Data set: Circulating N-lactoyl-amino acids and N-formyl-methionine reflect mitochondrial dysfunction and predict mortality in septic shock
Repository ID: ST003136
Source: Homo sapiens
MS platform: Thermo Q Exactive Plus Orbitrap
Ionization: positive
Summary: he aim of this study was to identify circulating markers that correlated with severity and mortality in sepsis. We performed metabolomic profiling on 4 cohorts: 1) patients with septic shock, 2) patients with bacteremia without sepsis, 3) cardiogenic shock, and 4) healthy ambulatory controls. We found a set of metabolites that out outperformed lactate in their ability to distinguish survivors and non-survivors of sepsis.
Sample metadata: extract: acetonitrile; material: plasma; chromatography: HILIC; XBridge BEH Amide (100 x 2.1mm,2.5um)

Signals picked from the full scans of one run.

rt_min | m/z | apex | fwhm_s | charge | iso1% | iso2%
1.92 | 208.057 | 1.5e5 | 17 | - | - | -
1.92 | 245.057 | 1.4e5 | 12 | - | - | -
1.92 | 226.180 | 1.4e5 | 23 | - | - | -
1.92 | 725.557 | 1.3e5 | 17 | - | - | -
1.92 | 245.050 | 1.1e5 | 39 | - | - | -
1.92 | 222.099 | 9.5e4 | 12 | - | - | -
1.92 | 219.096 | 8.7e4 | 15 | - | - | -
1.92 | 798.539 | 8.2e4 | 17 | - | - | -
1.92 | 833.650 | 7.7e4 | 16 | - | - | -
1.92 | 227.175 | 6.4e4 | 15 | - | - | -
1.92 | 137.060 | 6.4e4 | 11 | - | - | -
1.92 | 76.022 | 6.2e4 | 10 | - | - | -
1.92 | 917.826 | 6.1e4 | 31 | - | - | -
1.92 | 590.323 | 5.6e4 | 6 | - | - | -
1.92 | 138.066 | 4.6e4 | 34 | - | - | -
1.92 | 170.071 | 4.5e4 | 10 | - | - | -
1.92 | 327.008 | 4.2e4 | 78 | - | - | -
1.94 | 223.054 | 8.4e5 | 20 | 1 | 10 | -
1.94 | 334.047 | 1.2e5 | 16 | - | - | -
1.94 | 263.025 | 1.0e5 | 10 | - | - | -
1.94 | 344.228 | 8.5e4 | 15 | - | - | -
1.94 | 225.036 | 8.1e4 | 9 | - | - | -
1.94 | 562.327 | 7.8e4 | 10 | - | - | -
1.94 | 879.740 | 7.1e4 | 15 | 1 | 61 | -
1.94 | 261.013 | 6.9e4 | 6 | - | - | -
1.94 | 251.054 | 5.7e4 | 10 | - | - | -
1.94 | 206.051 | 5.2e4 | 21 | - | - | -
1.94 | 413.110 | 5.1e4 | 10 | - | - | -
1.94 | 184.170 | 5.1e4 | 10 | - | - | -
1.94 | 350.021 | 4.9e4 | 15 | - | - | -
1.94 | 432.281 | 4.8e4 | 16 | - | - | -
1.94 | 148.039 | 4.5e4 | 41 | - | - | -
1.94 | 194.079 | 4.3e4 | 5 | - | - | -
1.94 | 82.053 | 4.3e4 | 86 | - | - | -
1.94 | 188.128 | 3.9e4 | 10 | - | - | -
1.94 | 828.550 | 3.9e4 | 7 | - | - | -
1.94 | 408.180 | 3.9e4 | 17 | - | - | -
1.96 | 175.087 | 9.8e5 | 19 | 1 | 12 | -
1.96 | 247.051 | 1.7e5 | 11 | - | - | -
1.96 | 158.060 | 1.3e5 | 18 | - | - | -
1.96 | 337.142 | 1.1e5 | 48 | - | - | -
1.96 | 796.525 | 7.7e4 | 18 | - | - | -
1.96 | 181.043 | 7.2e4 | 12 | - | - | -
1.96 | 850.784 | 5.1e4 | 38 | - | - | -
1.96 | 266.173 | 3.8e4 | 15 | - | - | -
1.98 | 195.123 | 5.9e5 | 12 | - | - | -
1.98 | 283.122 | 3.1e5 | 15 | - | - | -
1.98 | 224.061 | 2.3e5 | 15 | - | - | -
1.98 | 239.149 | 2.2e5 | 13 | - | - | -
1.98 | 133.101 | 1.6e5 | 13 | - | - | -
1.98 | 270.127 | 1.5e5 | 13 | - | - | -
1.98 | 142.086 | 1.2e5 | 19 | - | - | -
1.98 | 173.071 | 1.2e5 | 30 | - | - | -
1.98 | 566.321 | 1.2e5 | 13 | 1 | 32 | -
1.98 | 300.201 | 1.0e5 | 16 | - | - | -
1.98 | 256.175 | 1.0e5 | 13 | - | - | -
1.98 | 165.066 | 8.4e4 | 14 | - | - | -
1.98 | 132.044 | 7.7e4 | 16 | - | - | -
1.98 | 296.135 | 6.5e4 | 12 | - | - | -
1.98 | 388.254 | 6.0e4 | 16 | - | - | -
1.98 | 914.799 | 4.2e4 | 11 | - | - | -
1.98 | 212.149 | 4.1e4 | 11 | - | - | -
1.98 | 76.076 | 4.1e4 | 9 | - | - | -
1.98 | 283.175 | 3.9e4 | 10 | - | - | -
2.00 | 302.215 | 1.5e5 | 28 | - | - | -
2.00 | 161.018 | 8.4e4 | 13 | - | - | -
2.00 | 197.001 | 6.8e4 | 46 | - | - | -
2.00 | 185.118 | 6.2e4 | 15 | - | - | -
2.00 | 314.061 | 4.0e4 | 9 | - | - | -
2.00 | 895.713 | 3.5e4 | 9 | - | - | -
2.02 | 143.118 | 2.7e5 | 15 | - | - | -
2.02 | 298.097 | 6.7e4 | 16 | - | - | -
2.02 | 462.181 | 4.0e4 | 18 | - | - | -
2.02 | 167.118 | 3.9e4 | 11 | - | - | -
2.04 | 230.186 | 1.7e5 | 14 | - | - | -
2.04 | 258.066 | 1.5e5 | 15 | - | - | -
2.04 | 915.812 | 1.1e5 | 32 | - | - | -
2.04 | 194.030 | 6.1e4 | 11 | - | - | -
2.04 | 168.123 | 6.1e4 | 10 | - | - | -
2.04 | 462.202 | 5.0e4 | 28 | - | - | -
2.04 | 79.021 | 4.5e4 | 5 | - | - | -
2.04 | 173.078 | 4.2e4 | 7 | - | - | -
2.06 | 243.182 | 1.0e6 | 14 | 1 | 11 | -
2.06 | 125.107 | 5.3e5 | 12 | 1 | 7 | -
2.06 | 151.097 | 2.4e5 | 12 | - | - | -
2.06 | 186.126 | 1.6e5 | 12 | - | - | -
2.06 | 244.191 | 1.5e5 | 23 | - | - | -
2.06 | 182.129 | 4.0e4 | 11 | - | - | -
2.06 | 155.081 | 3.9e4 | 21 | - | - | -
2.08 | 207.110 | 5.8e5 | 15 | 1 | 10 | -
2.10 | 212.118 | 5.2e5 | 21 | 1 | 14 | -
2.10 | 173.129 | 1.3e5 | 15 | - | - | -
2.10 | 223.084 | 1.1e5 | 15 | - | - | -
2.10 | 98.060 | 9.5e4 | 20 | - | - | -
2.10 | 126.066 | 8.3e4 | 14 | - | - | -
2.10 | 187.133 | 6.2e4 | 14 | - | - | -
2.10 | 129.052 | 4.4e4 | 7 | - | - | -
2.10 | 171.113 | 3.9e4 | 21 | - | - | -
2.10 | 628.538 | 3.8e4 | 5 | - | - | -
2.10 | 244.052 | 3.6e4 | 21 | - | - | -
